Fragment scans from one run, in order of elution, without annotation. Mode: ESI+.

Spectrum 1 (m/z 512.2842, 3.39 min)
#|m/z|I(rel)
1|136.0795|21
2|196.1478|22
3|197.1337|25
4|213.1251|100
5|214.1550|39
6|285.1545|20
7|288.1126|19
8|378.2271|19
9|381.2408|18
10|443.2129|20

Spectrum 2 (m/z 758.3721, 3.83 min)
#|m/z|I(rel)
1|173.0958|20
2|185.1647|100
3|213.1618|92
4|367.2305|28
5|382.1643|24
6|386.2398|23
7|444.2571|24
8|460.2119|23
9|641.1353|20
10|758.3770|34

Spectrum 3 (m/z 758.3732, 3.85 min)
#|m/z|I(rel)
1|173.0963|21
2|185.1676|100
3|213.1617|57
4|314.2063|39
5|385.2394|22
6|471.2141|26
7|532.3074|24
8|652.2984|26
9|705.8392|25
10|758.3825|34

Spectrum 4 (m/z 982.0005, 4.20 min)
#|m/z|I(rel)
1|337.1710|20
2|369.1316|20
3|423.1770|19
4|441.3648|21
5|515.2785|100
6|516.2764|35
7|750.1354|19
8|837.4458|21
9|893.9661|21
10|982.0065|26

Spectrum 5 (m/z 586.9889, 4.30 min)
#|m/z|I(rel)
1|86.1027|24
2|96.0545|18
3|172.1011|16
4|201.1251|100
5|229.1210|23
6|260.1977|21
7|267.1525|19
8|397.2620|18
9|404.1997|16
10|565.1619|17

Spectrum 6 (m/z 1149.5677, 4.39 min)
#|m/z|I(rel)
1|145.0527|24
2|163.0661|20
3|175.0611|29
4|205.0724|100
5|421.3458|29
6|422.3460|19
7|439.3530|49
8|457.3655|56
9|458.3591|27
10|618.2416|28

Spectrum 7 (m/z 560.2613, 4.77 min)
#|m/z|I(rel)
1|110.0765|14
2|268.1540|14
3|329.1522|15
4|388.2426|15
5|411.2316|14
6|443.3083|16
7|536.2346|15
8|541.2575|16
9|555.2574|18
10|560.2625|100

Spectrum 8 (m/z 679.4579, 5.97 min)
#|m/z|I(rel)
1|116.9241|14
2|138.8984|14
3|148.1195|13
4|271.2000|14
5|312.0908|15
6|320.8178|14
7|338.3511|17
8|433.0770|13
9|470.3402|18
10|679.4621|100

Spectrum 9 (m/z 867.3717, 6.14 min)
#|m/z|I(rel)
1|211.1378|9
2|317.1118|9
3|437.1947|11
4|438.1877|8
5|453.1674|100
6|454.1690|26
7|455.1625|21
8|570.1456|8
9|620.0080|9
10|731.8366|9

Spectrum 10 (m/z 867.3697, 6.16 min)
#|m/z|I(rel)
1|131.0069|9
2|142.9522|11
3|437.1816|21
4|438.2057|11
5|453.1649|100
6|454.1719|10
7|455.1718|24
8|651.6537|11
9|658.1678|10
10|780.4067|10

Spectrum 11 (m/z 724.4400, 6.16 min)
#|m/z|I(rel)
1|104.0676|13
2|190.1076|11
3|311.2733|10
4|381.0235|13
5|400.2377|11
6|437.1911|100
7|437.2821|12
8|438.2005|23
9|536.4137|12
10|620.8493|11

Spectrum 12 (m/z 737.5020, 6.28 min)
#|m/z|I(rel)
1|113.9706|12
2|138.1008|12
3|156.0835|12
4|205.0189|11
5|241.0273|12
6|363.0654|15
7|464.7269|13
8|533.1359|12
9|559.0782|11
10|737.5008|100

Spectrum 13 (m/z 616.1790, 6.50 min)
#|m/z|I(rel)
1|85.1105|11
2|109.1091|11
3|248.1804|12
4|285.0659|12
5|441.3356|11
6|557.1567|35
7|558.1678|17
8|601.1363|11
9|614.1895|12
10|616.1729|100

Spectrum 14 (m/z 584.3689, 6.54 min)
#|m/z|I(rel)
1|104.1155|100
2|166.0724|14
3|181.1414|16
4|184.0766|64
5|203.1900|17
6|282.2738|13
7|319.7292|16
8|376.9947|16
9|555.2446|15
10|584.3710|28

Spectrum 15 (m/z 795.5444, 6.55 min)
#|m/z|I(rel)
1|118.1027|15
2|147.1197|14
3|185.0764|18
4|295.1038|13
5|301.1720|14
6|465.2497|14
7|474.3060|14
8|484.8755|14
9|601.5068|13
10|795.5370|100

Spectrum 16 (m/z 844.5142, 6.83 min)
#|m/z|I(rel)
1|104.1135|14
2|185.0792|7
3|288.1891|8
4|309.2424|8
5|346.6837|10
6|460.2527|9
7|518.3199|100
8|518.3931|11
9|519.3215|46
10|520.3224|8

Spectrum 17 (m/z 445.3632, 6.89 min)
#|m/z|I(rel)
1|121.1046|29
2|161.1375|41
3|165.0944|100
4|166.0928|29
5|201.9677|30
6|216.8804|30
7|220.1154|33
8|296.8650|29
9|419.1700|28
10|437.1912|41

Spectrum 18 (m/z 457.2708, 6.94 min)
#|m/z|I(rel)
1|140.0692|6
2|176.9945|22
3|228.9768|4
4|266.2874|6
5|284.2949|4
6|399.2222|7
7|417.2366|100
8|418.2388|9
9|433.2004|7
10|451.2114|7

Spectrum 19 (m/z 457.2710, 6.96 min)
#|m/z|I(rel)
1|176.9956|26
2|195.0037|8
3|266.2851|6
4|284.2962|6
5|337.2711|6
6|399.2257|9
7|417.2375|100
8|418.2438|10
9|433.2003|8
10|451.2095|5

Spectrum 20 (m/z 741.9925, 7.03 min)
#|m/z|I(rel)
1|104.1139|25
2|124.1484|14
3|480.3349|17
4|481.3617|14
5|497.1326|14
6|498.8449|16
7|502.3245|100
8|503.3271|27
9|504.3275|14
10|739.0200|13

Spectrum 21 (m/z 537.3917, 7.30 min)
#|m/z|I(rel)
1|139.0788|8
2|184.0733|15
3|220.9035|9
4|243.1705|8
5|245.0152|10
6|258.0340|8
7|285.8787|10
8|332.0586|10
9|449.2383|8
10|537.3919|100

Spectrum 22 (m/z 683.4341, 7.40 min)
#|m/z|I(rel)
1|124.0869|14
2|248.2123|15
3|268.1387|13
4|272.2426|15
5|304.9931|13
6|406.2257|17
7|437.1705|16
8|469.1434|12
9|538.7927|12
10|683.4337|100

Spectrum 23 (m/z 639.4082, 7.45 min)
#|m/z|I(rel)
1|176.0702|11
2|290.0952|11
3|301.1442|17
4|335.1263|12
5|363.2390|13
6|428.2873|16
7|463.4761|11
8|480.3337|14
9|579.0310|11
10|639.4092|100

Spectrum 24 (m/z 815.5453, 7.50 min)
#|m/z|I(rel)
1|104.1162|11
2|184.0756|11
3|277.2169|9
4|342.2011|9
5|361.1965|9
6|457.1133|10
7|537.3910|100
8|537.9843|9
9|538.3963|36
10|539.3937|24

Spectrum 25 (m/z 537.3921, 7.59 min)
#|m/z|I(rel)
1|104.1128|11
2|123.1230|11
3|131.0021|10
4|155.0494|10
5|172.1228|10
6|211.1054|10
7|385.1974|11
8|490.9428|12
9|503.2546|10
10|537.3920|100

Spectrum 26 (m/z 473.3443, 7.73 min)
#|m/z|I(rel)
1|141.0738|7
2|163.1244|8
3|173.1417|7
4|209.0688|7
5|224.1653|6
6|281.0294|6
7|307.9259|7
8|333.1389|6
9|422.3398|9
10|473.3431|100

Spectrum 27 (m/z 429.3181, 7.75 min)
#|m/z|I(rel)
1|131.0136|9
2|165.0938|54
3|166.1012|9
4|174.1290|10
5|221.2286|9
6|324.3268|13
7|371.1612|10
8|385.1744|10
9|401.0648|10
10|429.3167|100

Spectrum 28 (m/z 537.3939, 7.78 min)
#|m/z|I(rel)
1|104.1147|7
2|170.1573|7
3|184.0750|8
4|248.1116|7
5|258.1044|8
6|330.2140|7
7|360.3359|7
8|474.2845|7
9|493.2059|7
10|537.3942|100

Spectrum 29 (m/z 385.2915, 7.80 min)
#|m/z|I(rel)
1|101.1024|6
2|105.0738|7
3|109.1092|9
4|125.0452|5
5|133.8548|9
6|231.9582|7
7|267.2669|7
8|324.3260|25
9|325.3289|12
10|385.2913|100

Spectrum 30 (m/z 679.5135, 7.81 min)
#|m/z|I(rel)
1|88.9730|9
2|162.0222|9
3|261.7517|10
4|343.2174|9
5|350.2693|10
6|351.2523|100
7|352.2545|34
8|537.4053|10
9|677.4097|17
10|677.4672|13

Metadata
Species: Mus musculus
MS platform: maXis
Extract: ethanol-water (9:1)
Sex: female
Method: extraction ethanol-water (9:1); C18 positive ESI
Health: healthy
Genotype: germ free
Title: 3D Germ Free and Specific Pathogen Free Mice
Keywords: mouse
MassIVE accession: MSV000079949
